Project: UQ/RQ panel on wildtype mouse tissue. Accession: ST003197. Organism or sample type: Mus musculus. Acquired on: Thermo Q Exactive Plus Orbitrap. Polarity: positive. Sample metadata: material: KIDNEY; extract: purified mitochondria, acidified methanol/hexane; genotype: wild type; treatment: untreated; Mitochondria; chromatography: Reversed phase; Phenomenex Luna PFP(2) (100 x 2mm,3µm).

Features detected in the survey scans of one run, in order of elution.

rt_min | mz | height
9.74 | 780.549 | 5.6e4
9.74 | 951.382 | 5.3e4
9.74 | 865.978 | 4.0e4
9.74 | 804.027 | 9.2e4
9.74 | 792.009 | 6.3e4
9.74 | 605.349 | 5.6e4
9.74 | 835.470 | 4.3e4
9.74 | 880.480 | 1.1e5
9.74 | 885.445 | 8.0e4
9.74 | 871.466 | 7.7e4
9.74 | 880.962 | 7.7e4
9.74 | 795.023 | 6.8e4
9.74 | 891.446 | 6.5e4
9.74 | 804.997 | 6.4e4
9.74 | 828.998 | 5.6e4
9.74 | 841.998 | 5.5e4
9.74 | 931.487 | 4.5e4
9.74 | 727.510 | 4.4e4
9.74 | 686.435 | 4.4e4
9.74 | 779.417 | 4.2e4
9.74 | 959.415 | 3.9e4
9.74 | 885.963 | 3.8e4
9.74 | 846.456 | 1.6e5
9.74 | 892.452 | 1.5e5
9.74 | 869.455 | 1.2e5
9.74 | 805.551 | 1.0e5
9.74 | 879.483 | 9.2e4
9.74 | 854.475 | 8.9e4
9.74 | 816.545 | 8.1e4
9.74 | 896.460 | 6.1e4
9.74 | 808.034 | 5.5e4
9.74 | 872.975 | 4.8e4
9.74 | 789.001 | 4.1e4
9.74 | 771.494 | 4.0e4
9.74 | 952.407 | 3.9e4
9.75 | 631.501 | 1.5e5
9.75 | 857.420 | 9.6e4
9.75 | 801.669 | 5.2e4
9.75 | 869.962 | 5.0e4
9.75 | 702.551 | 4.6e4
9.75 | 881.762 | 4.5e4
9.75 | 848.464 | 1.7e5
9.75 | 763.503 | 1.2e5
9.75 | 865.443 | 1.1e5
9.75 | 848.623 | 8.6e4
9.75 | 844.434 | 8.6e4
9.75 | 872.459 | 8.3e4
9.75 | 874.476 | 8.3e4
9.75 | 772.237 | 6.1e4
9.75 | 902.817 | 5.8e4
9.75 | 751.526 | 5.6e4
9.75 | 699.402 | 4.5e4
9.75 | 987.375 | 4.5e4
9.75 | 803.012 | 4.2e4
9.75 | 604.356 | 4.1e4
9.75 | 868.455 | 1.2e5
9.75 | 696.501 | 9.5e4
9.75 | 726.512 | 9.4e4
9.75 | 824.435 | 8.8e4
9.75 | 856.476 | 7.7e4
9.75 | 853.460 | 6.9e4
9.75 | 805.008 | 6.6e4
9.75 | 877.481 | 6.1e4
9.75 | 784.995 | 4.8e4
9.75 | 821.951 | 4.7e4
9.75 | 858.976 | 4.7e4
9.75 | 796.006 | 4.7e4
9.75 | 846.980 | 4.6e4
9.75 | 847.979 | 4.6e4
9.75 | 832.991 | 4.3e4
9.75 | 843.984 | 4.1e4
9.75 | 892.983 | 3.8e4
9.75 | 847.454 | 1.8e5
9.75 | 893.457 | 1.7e5
9.75 | 796.989 | 1.4e5
9.75 | 872.713 | 1.3e5
9.75 | 946.500 | 1.2e5
9.75 | 652.531 | 8.9e4
9.75 | 806.997 | 7.4e4
9.75 | 878.470 | 6.8e4
9.75 | 732.553 | 5.9e4
9.75 | 851.481 | 5.2e4
9.75 | 868.975 | 5.2e4
9.75 | 861.980 | 3.9e4
9.75 | 882.482 | 1.2e5
9.75 | 791.016 | 9.6e4
9.75 | 937.427 | 9.4e4
9.75 | 908.507 | 8.5e4
9.75 | 818.458 | 8.5e4
9.75 | 846.010 | 5.7e4
9.75 | 816.021 | 5.6e4
9.75 | 802.675 | 4.4e4
9.76 | 880.954 | 7.3e4
9.76 | 875.483 | 6.9e4
9.76 | 882.963 | 6.8e4
9.76 | 854.986 | 6.8e4
9.76 | 872.470 | 6.4e4
9.76 | 924.485 | 6.2e4
9.76 | 820.016 | 6.1e4
9.76 | 850.493 | 5.8e4
9.76 | 871.980 | 5.7e4
9.76 | 817.544 | 5.5e4
9.76 | 874.777 | 4.5e4
9.76 | 778.538 | 1.6e5
9.76 | 843.003 | 8.9e4
9.76 | 864.479 | 7.8e4
9.76 | 919.465 | 7.3e4
9.76 | 840.994 | 5.9e4
9.76 | 831.998 | 5.1e4
9.76 | 873.983 | 4.7e4
9.76 | 642.517 | 3.9e4
9.76 | 877.988 | 3.8e4
9.76 | 763.602 | 1.6e5
9.76 | 892.462 | 1.5e5
9.76 | 815.543 | 1.2e5
9.76 | 809.580 | 8.6e4
9.76 | 632.502 | 7.8e4
9.76 | 817.014 | 7.1e4
9.76 | 879.974 | 6.1e4
9.76 | 744.559 | 5.8e4
9.76 | 954.455 | 5.0e4
9.76 | 778.405 | 5.0e4
9.76 | 932.466 | 4.9e4
9.76 | 789.013 | 4.8e4
9.76 | 935.438 | 4.7e4
9.76 | 771.986 | 3.8e4
9.76 | 793.987 | 1.2e5
9.76 | 849.472 | 9.5e4
9.76 | 947.512 | 8.9e4
9.76 | 891.453 | 8.6e4
9.76 | 873.464 | 8.6e4
9.76 | 781.534 | 7.5e4
9.76 | 845.460 | 6.5e4
9.76 | 931.489 | 6.2e4
9.76 | 923.489 | 6.2e4
9.76 | 776.005 | 6.0e4
9.76 | 677.223 | 5.5e4
9.76 | 825.603 | 5.4e4
9.76 | 888.980 | 5.0e4
9.76 | 702.409 | 4.6e4
9.76 | 860.980 | 4.5e4
9.76 | 870.975 | 4.2e4
9.76 | 759.430 | 1.7e5
9.76 | 918.448 | 1.4e5
9.76 | 701.558 | 1.2e5
9.76 | 805.989 | 1.1e5
9.76 | 777.529 | 9.4e4
9.76 | 854.485 | 8.3e4
9.76 | 832.583 | 6.9e4
9.76 | 697.493 | 6.9e4
9.76 | 783.486 | 6.4e4
9.76 | 865.995 | 6.3e4
9.76 | 810.004 | 5.4e4
9.76 | 876.991 | 5.2e4
9.76 | 903.528 | 5.0e4
9.76 | 703.552 | 4.8e4
9.77 | 809.517 | 9.5e4
9.77 | 843.504 | 9.1e4
9.77 | 852.472 | 7.9e4
9.77 | 787.988 | 6.6e4
9.77 | 853.995 | 6.1e4
9.77 | 765.150 | 4.9e4
9.77 | 826.446 | 4.9e4
9.77 | 829.008 | 4.6e4
9.77 | 850.995 | 4.5e4
9.77 | 856.984 | 4.5e4
9.77 | 921.492 | 1.7e5
9.77 | 804.020 | 9.0e4
9.77 | 679.223 | 4.5e4
9.77 | 816.698 | 1.2e5
9.77 | 906.499 | 1.2e5
9.77 | 802.469 | 1.2e5
9.77 | 858.530 | 7.0e4
9.77 | 819.468 | 6.1e4
9.77 | 678.225 | 5.6e4
9.77 | 790.019 | 5.4e4
9.77 | 808.026 | 5.4e4
9.77 | 736.573 | 4.9e4
9.77 | 897.480 | 1.7e5
9.77 | 652.534 | 1.3e5
9.77 | 791.984 | 9.7e4
9.77 | 871.486 | 5.2e4
9.77 | 882.510 | 1.5e5
9.77 | 911.570 | 1.3e5
9.77 | 753.525 | 1.3e5
9.77 | 796.501 | 1.2e5
9.77 | 853.479 | 9.5e4
9.77 | 779.536 | 7.5e4
9.77 | 831.001 | 6.7e4
9.77 | 855.008 | 5.6e4
9.77 | 788.005 | 5.4e4
9.77 | 843.998 | 5.2e4
9.77 | 613.514 | 4.7e4
9.77 | 721.493 | 4.1e4
9.78 | 783.597 | 1.3e5
9.78 | 783.996 | 1.3e5
9.78 | 844.471 | 8.2e4
9.78 | 852.989 | 8.0e4
9.78 | 716.521 | 7.6e4
9.78 | 858.409 | 4.9e4
9.78 | 864.995 | 4.7e4
9.78 | 925.518 | 1.5e5
9.78 | 795.521 | 9.5e4
9.78 | 803.498 | 9.1e4
9.78 | 845.005 | 8.6e4
9.78 | 801.675 | 8.3e4
9.78 | 766.419 | 6.0e4
9.78 | 854.007 | 5.6e4
9.78 | 771.500 | 4.9e4
9.78 | 839.988 | 3.9e4
9.78 | 800.635 | 1.2e5
9.78 | 647.473 | 6.7e4
9.78 | 851.993 | 5.9e4
9.78 | 830.453 | 5.2e4
9.78 | 802.666 | 4.5e4
9.79 | 839.554 | 1.0e5
9.79 | 923.490 | 8.1e4
9.79 | 874.490 | 6.6e4
9.79 | 932.459 | 6.2e4
9.79 | 954.456 | 5.0e4
9.79 | 971.426 | 1.8e5
9.79 | 969.420 | 1.5e5
9.79 | 882.531 | 1.3e5
9.79 | 818.429 | 1.2e5
9.79 | 935.459 | 1.1e5
9.79 | 824.604 | 1.0e5
9.79 | 653.544 | 8.7e4
9.79 | 852.472 | 8.5e4
9.79 | 655.566 | 8.3e4
9.79 | 862.630 | 6.7e4
9.79 | 851.484 | 6.6e4
9.79 | 702.554 | 6.5e4
9.79 | 978.452 | 5.7e4
9.79 | 849.625 | 4.5e4
9.79 | 846.022 | 3.9e4
9.79 | 808.603 | 1.7e5
9.79 | 902.591 | 1.1e5
9.79 | 795.508 | 9.5e4
9.79 | 982.480 | 6.1e4
9.79 | 632.509 | 5.9e4
9.79 | 873.728 | 5.3e4
9.79 | 914.452 | 1.8e5
9.79 | 973.428 | 1.2e5
9.79 | 912.456 | 1.1e5
9.79 | 839.564 | 9.9e4
9.79 | 764.151 | 8.9e4
9.79 | 803.486 | 8.2e4
9.79 | 853.476 | 7.9e4
9.79 | 890.465 | 7.5e4
9.79 | 841.565 | 6.5e4
9.79 | 966.488 | 1.4e5
9.79 | 994.504 | 8.0e4
9.79 | 992.497 | 7.5e4
9.79 | 845.015 | 5.8e4
9.79 | 864.597 | 5.6e4
9.79 | 852.998 | 4.9e4
9.79 | 797.507 | 4.8e4
9.79 | 908.518 | 4.4e4
9.80 | 885.426 | 1.1e5
9.80 | 911.459 | 9.9e4
9.80 | 893.474 | 6.3e4
9.80 | 938.454 | 1.6e5
9.80 | 882.515 | 1.3e5
9.80 | 765.238 | 1.1e5
9.80 | 890.612 | 1.0e5
9.80 | 968.487 | 1.0e5
9.80 | 918.461 | 7.3e4
9.80 | 636.385 | 4.6e4
9.80 | 840.564 | 1.4e5
9.80 | 801.697 | 9.1e4
9.80 | 927.520 | 7.1e4
9.80 | 979.465 | 6.4e4
9.80 | 974.437 | 6.0e4
9.80 | 743.546 | 4.2e4
9.80 | 802.673 | 4.1e4
9.80 | 865.420 | 1.0e5
9.80 | 816.714 | 1.0e5
9.80 | 965.482 | 4.7e4
9.80 | 816.699 | 1.2e5
9.80 | 866.444 | 9.9e4
9.80 | 903.566 | 7.0e4
9.80 | 970.462 | 6.3e4
9.80 | 976.434 | 5.3e4
9.80 | 736.568 | 4.8e4
9.81 | 630.548 | 1.9e5
9.81 | 818.587 | 4.4e4
9.81 | 863.573 | 4.7e4
9.81 | 823.435 | 4.0e4
9.81 | 902.591 | 1.2e5
9.81 | 980.474 | 4.7e4
9.81 | 795.500 | 7.4e4
9.81 | 978.487 | 6.0e4
9.81 | 764.816 | 1.8e5
9.81 | 606.554 | 1.0e5
9.81 | 874.501 | 5.1e4
9.82 | 844.460 | 5.4e4
9.82 | 743.534 | 4.3e4
9.82 | 978.468 | 6.7e4
9.82 | 911.450 | 6.2e4
9.82 | 796.507 | 5.2e4
9.82 | 886.575 | 1.6e5
9.82 | 857.762 | 6.1e4
9.82 | 862.406 | 1.5e5
9.82 | 824.614 | 6.6e4
9.82 | 841.576 | 4.6e4
9.82 | 872.718 | 7.7e4
9.82 | 906.606 | 7.3e4
9.82 | 832.596 | 5.8e4
9.82 | 912.566 | 5.7e4
9.82 | 831.429 | 4.7e4
9.82 | 967.477 | 4.3e4
9.83 | 864.437 | 1.4e5
9.83 | 949.438 | 8.3e4
9.83 | 892.468 | 5.0e4
9.83 | 864.583 | 4.4e4
9.83 | 825.603 | 4.3e4
9.83 | 803.492 | 7.0e4
9.83 | 868.451 | 5.0e4
9.83 | 982.290 | 9.8e4
9.83 | 981.296 | 5.3e4
9.83 | 841.565 | 4.6e4
9.83 | 744.553 | 4.4e4
9.83 | 770.519 | 4.1e4
9.83 | 945.490 | 5.7e4
9.83 | 927.498 | 5.3e4
9.83 | 822.446 | 5.1e4
9.83 | 923.499 | 4.4e4
9.83 | 890.618 | 8.3e4
9.83 | 675.224 | 4.7e4
9.83 | 641.535 | 3.9e4
9.84 | 969.439 | 5.8e4
9.84 | 656.572 | 4.5e4
9.84 | 802.674 | 4.0e4
9.84 | 851.467 | 1.0e5
9.84 | 977.463 | 8.9e4
9.84 | 852.449 | 8.9e4
9.84 | 808.508 | 8.3e4
9.84 | 980.274 | 8.0e4
9.84 | 800.638 | 7.8e4
9.84 | 792.987 | 6.7e4
9.84 | 889.443 | 6.1e4
9.84 | 984.295 | 6.1e4
9.84 | 854.001 | 3.9e4
9.84 | 698.511 | 3.8e4
9.84 | 831.409 | 5.8e4
9.84 | 891.452 | 6.6e4
9.84 | 850.467 | 1.5e5
9.84 | 983.292 | 6.3e4
9.84 | 975.442 | 6.1e4
9.85 | 838.426 | 6.2e4
9.85 | 864.427 | 1.6e5
9.85 | 858.395 | 1.3e5
9.85 | 800.634 | 7.7e4
9.85 | 831.425 | 5.3e4
9.85 | 890.435 | 9.9e4
9.85 | 801.697 | 6.9e4
9.85 | 874.492 | 4.9e4
9.85 | 808.607 | 1.3e5
9.85 | 832.579 | 4.8e4
9.85 | 912.570 | 4.1e4
9.85 | 934.534 | 3.9e4
9.86 | 822.422 | 5.1e4
9.86 | 839.437 | 5.0e4
9.86 | 878.413 | 4.8e4
9.86 | 881.460 | 1.7e5
9.86 | 816.027 | 4.0e4
9.86 | 906.513 | 4.9e4
9.86 | 927.510 | 4.4e4
9.86 | 794.540 | 1.3e5
9.86 | 852.436 | 7.1e4
9.86 | 867.442 | 5.3e4
9.86 | 631.564 | 3.8e4
9.87 | 775.399 | 8.9e4
9.87 | 982.280 | 7.4e4
9.87 | 854.003 | 4.7e4
9.87 | 803.504 | 7.2e4
9.87 | 808.607 | 1.5e5
9.87 | 889.444 | 6.2e4
9.87 | 978.464 | 4.4e4
9.87 | 882.417 | 1.8e5
9.87 | 816.548 | 8.2e4
9.87 | 852.997 | 5.3e4
9.88 | 809.590 | 5.8e4
9.88 | 867.457 | 5.0e4
9.88 | 868.461 | 4.7e4
9.88 | 791.963 | 1.4e5
9.88 | 791.236 | 3.9e4
9.88 | 842.445 | 3.9e4
9.88 | 801.675 | 6.2e4
9.88 | 824.613 | 5.6e4
9.88 | 974.435 | 4.1e4
9.89 | 830.407 | 1.1e5
9.89 | 803.019 | 6.5e4
9.89 | 821.431 | 5.9e4
9.89 | 795.990 | 4.3e4
9.89 | 912.566 | 4.5e4
9.89 | 845.469 | 4.2e4
9.89 | 858.539 | 4.9e4
9.90 | 852.452 | 6.4e4
9.90 | 908.532 | 5.1e4
